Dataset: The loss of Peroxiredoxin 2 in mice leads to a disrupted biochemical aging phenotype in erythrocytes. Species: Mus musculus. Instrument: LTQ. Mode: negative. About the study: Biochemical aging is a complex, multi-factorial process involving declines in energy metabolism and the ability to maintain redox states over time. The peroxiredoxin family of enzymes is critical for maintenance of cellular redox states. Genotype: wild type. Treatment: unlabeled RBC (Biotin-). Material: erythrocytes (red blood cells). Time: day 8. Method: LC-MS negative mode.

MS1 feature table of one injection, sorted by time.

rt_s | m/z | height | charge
425 | 288.1 | 1.3e3 | -
425 | 208.1 | 2.0e3 | -
425 | 268.4 | 1.6e3 | -
426 | 409.0 | 1.2e3 | -
426 | 314.4 | 1.4e3 | -
427 | 315.8 | 2.2e3 | -
427 | 272.8 | 1.6e3 | -
429 | 295.2 | 1.5e3 | -
429 | 262.2 | 1.1e3 | -
429 | 330.6 | 1.4e3 | -
429 | 302.7 | 1.1e3 | -
430 | 380.0 | 1.1e3 | -
430 | 372.9 | 1.3e3 | -
431 | 314.7 | 2.0e3 | -
431 | 285.3 | 1.5e3 | -
431 | 324.7 | 1.1e3 | -
431 | 273.3 | 1.1e3 | -
432 | 338.5 | 1.4e3 | -
432 | 329.1 | 2.0e3 | -
433 | 274.8 | 2.1e3 | 1
433 | 270.2 | 1.3e3 | -
434 | 296.6 | 1.1e3 | -
435 | 272.7 | 1.6e3 | -
435 | 350.5 | 1.4e3 | -
436 | 286.5 | 2.6e3 | -
436 | 300.2 | 2.2e3 | -
436 | 222.3 | 3.3e3 | -
437 | 248.4 | 1.2e3 | -
439 | 316.5 | 3.6e3 | -
439 | 328.2 | 1.1e3 | -
439 | 244.2 | 1.6e3 | -
440 | 313.1 | 1.3e3 | -
441 | 302.5 | 1.5e3 | -
441 | 333.6 | 1.3e3 | -
443 | 234.1 | 1.5e3 | -
443 | 303.1 | 1.2e3 | -
443 | 372.5 | 1.3e3 | -
445 | 315.8 | 1.3e3 | -
445 | 350.7 | 2.2e3 | -
447 | 330.6 | 1.4e3 | -
